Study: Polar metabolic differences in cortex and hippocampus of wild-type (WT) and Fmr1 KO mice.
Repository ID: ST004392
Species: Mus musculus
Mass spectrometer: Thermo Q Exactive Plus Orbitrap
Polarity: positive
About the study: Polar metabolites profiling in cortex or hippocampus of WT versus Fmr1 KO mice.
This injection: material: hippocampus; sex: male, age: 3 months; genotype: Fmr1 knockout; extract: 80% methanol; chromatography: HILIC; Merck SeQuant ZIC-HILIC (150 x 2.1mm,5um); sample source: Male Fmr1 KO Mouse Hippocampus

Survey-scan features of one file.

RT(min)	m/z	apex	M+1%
3.24	157.079	2.3e6	-
3.24	104.071	1.3e6	-
3.24	250.093	1.0e6	11
3.24	185.111	8.6e5	-
3.27	215.154	1.6e6	-
3.27	104.107	1.1e6	-
3.36	149.023	1.2e6	-
3.39	144.982	5.1e6	-
3.39	146.980	2.2e6	-
3.39	530.529	1.8e6	39
3.39	176.037	8.1e5	-
3.41	171.149	7.1e6	-
3.41	155.154	3.2e6	10
3.41	157.079	2.0e6	6
3.41	104.107	1.4e6	-
3.41	185.111	9.8e5	-
3.44	158.096	2.8e6	-
3.49	88.076	3.3e6	-
3.56	158.154	7.9e5	-
3.75	144.982	4.4e6	-
3.75	146.980	1.9e6	-
3.78	123.055	3.3e7	-
3.78	88.076	3.9e6	-
3.78	100.112	6.9e5	-
3.80	232.154	9.5e6	12
3.80	178.123	7.9e6	-
3.80	171.149	5.6e6	-
3.80	74.097	4.5e6	-
3.80	158.096	4.3e6	-
3.80	155.154	3.2e6	10
3.80	215.154	2.4e6	14
3.80	111.092	2.0e6	-
3.80	113.108	1.9e6	-
3.80	104.107	1.3e6	-
3.80	86.097	1.1e6	-
3.80	130.159	1.1e6	-
3.80	271.074	9.8e5	-
4.04	171.149	5.8e6	-
4.04	74.097	5.5e6	-
4.04	144.982	2.7e6	-
4.04	104.107	1.3e6	-
4.04	146.980	1.1e6	-
4.04	372.077	7.8e5	-
4.06	123.055	3.1e6	-
4.06	479.191	1.5e6	-
4.11	158.096	4.7e6	11
4.11	294.100	6.3e5	-
4.14	157.079	3.5e6	-
4.14	185.111	1.6e6	-
4.14	268.116	1.3e6	13
4.14	144.982	1.2e6	-
4.14	86.097	9.4e5	-
4.16	269.101	3.0e6	-
4.18	268.104	2.2e8	11
4.23	171.149	5.5e6	-
4.23	123.055	2.5e6	-
4.23	272.096	6.5e5	21
4.26	178.123	1.4e7	12
4.26	215.154	4.1e6	12
4.26	157.079	4.0e6	9
4.26	158.096	3.9e6	10
4.26	155.154	3.7e6	11
4.26	185.111	2.1e6	-
4.26	530.529	1.7e6	40
4.26	144.982	9.7e5	-
4.26	279.093	6.9e5	24
4.33	74.097	3.0e6	-
4.33	162.112	1.1e6	-
4.40	120.081	6.9e5	-
4.42	162.112	1.1e6	9
4.47	136.062	2.7e7	5
4.47	149.023	1.2e6	-
4.52	123.055	2.5e6	-
4.52	113.108	1.8e6	-
4.52	141.066	1.1e6	-
4.54	144.982	3.8e6	-
4.54	146.980	1.7e6	-
4.54	115.070	7.4e5	-
4.57	202.107	1.4e6	10
4.59	220.118	2.7e7	10
4.64	114.066	3.3e7	-
4.64	123.055	2.6e6	-
4.64	242.100	1.4e6	13
4.67	218.139	1.3e7	-
4.67	178.123	7.6e6	-
4.67	144.982	3.5e6	-
4.67	113.108	2.1e6	-
4.67	146.980	1.5e6	-
4.71	114.066	3.4e7	4
4.71	104.071	1.1e6	-
4.74	74.097	3.4e6	-
4.74	219.142	1.3e6	-
4.76	171.149	6.2e6	-
4.76	158.096	4.6e6	13
4.76	155.154	4.1e6	9
4.76	111.092	3.6e6	6
4.76	157.079	3.5e6	-
4.76	215.154	3.4e6	12
4.76	88.076	3.2e6	-
4.76	104.107	2.6e6	-
4.76	185.111	1.4e6	-
4.76	139.123	1.4e6	-
4.76	158.117	1.1e6	-
4.76	530.529	1.0e6	-
4.76	279.093	8.5e5	-
4.76	166.072	7.7e5	9
4.79	241.154	4.1e6	13
4.79	148.097	1.4e6	-
4.86	120.081	2.5e7	9
4.86	166.086	2.3e7	9
4.86	212.095	1.9e7	7
4.86	103.055	2.1e6	8
4.88	158.118	1.3e6	10
4.88	185.111	1.2e6	9
4.91	104.107	4.9e6	-
4.91	157.079	3.1e6	-
4.91	234.077	2.9e6	8
4.91	155.154	2.1e6	8
4.91	215.154	1.5e6	12
4.91	229.154	1.3e6	13
4.91	250.051	1.1e6	9
4.91	86.097	8.7e5	-
4.93	171.113	2.0e6	-
4.93	102.055	7.2e5	-
4.95	95.061	9.4e5	-
4.98	171.149	4.8e6	-
4.98	144.982	4.0e6	-
4.98	88.076	3.6e6	-
4.98	141.066	3.2e6	7
4.98	113.108	2.1e6	-
4.98	113.035	2.1e6	5
4.98	146.980	1.9e6	-
5.00	180.032	2.5e6	6
5.00	158.081	1.4e6	-
5.00	144.102	7.2e5	-
5.07	137.040	6.9e5	-
5.10	123.055	2.3e6	-
5.15	138.043	2.0e6	6
5.15	86.097	1.6e6	-
5.15	102.055	1.4e6	-
5.17	137.040	1.1e6	-
5.17	137.050	1.1e6	-
5.19	182.104	1.8e6	10
5.22	137.046	1.6e8	0
5.22	148.097	2.6e7	0
5.22	112.051	2.7e6	4
5.22	113.108	2.3e6	-
5.22	149.100	1.8e6	8
5.24	138.049	8.8e6	2
5.24	144.102	2.8e6	-
5.24	102.092	2.5e6	6
5.24	262.165	2.5e6	13
5.27	159.028	7.8e6	5
5.27	138.043	2.3e6	-
5.27	102.055	1.7e6	6
5.27	175.002	1.4e6	8
5.29	295.066	1.4e6	12
5.31	85.029	9.6e5	-
5.31	114.092	6.5e5	-
5.34	144.102	3.6e6	-
5.34	112.051	1.4e6	-
5.36	144.982	3.2e6	-
5.36	146.980	1.5e6	-
5.38	132.102	8.8e6	7
5.43	85.029	1.5e6	-
5.48	204.131	9.1e5	-
5.48	427.108	9.0e5	19
5.50	113.108	2.1e6	-
5.50	123.056	1.2e6	-
5.53	204.115	1.4e6	6
5.58	150.058	1.0e6	-
5.60	204.123	2.0e8	10
5.60	144.982	2.1e7	-
5.60	74.097	1.6e7	5
5.60	157.079	1.0e7	-
5.60	146.980	9.7e6	-
5.60	171.149	8.8e6	-
5.60	155.154	7.8e6	-
5.60	111.092	7.2e6	4
5.60	158.096	6.5e6	13
5.60	215.154	6.4e6	-
5.60	185.111	4.4e6	8
5.60	113.108	3.0e6	9
5.60	199.181	3.0e6	10
5.60	162.076	2.7e6	8
5.60	139.123	2.0e6	12
5.60	85.029	1.7e6	4
5.60	114.066	1.5e6	-
5.60	279.093	1.2e6	-
5.60	172.112	1.1e6	-
5.60	114.128	1.1e6	-
5.60	136.062	1.1e6	-
5.60	90.092	1.1e6	-
5.60	156.042	1.0e6	-
5.60	97.076	9.7e5	-
5.60	100.112	9.3e5	7
5.60	138.043	9.0e5	-
5.60	183.185	8.4e5	-
5.70	141.066	6.4e5	-
5.72	138.049	7.4e6	-
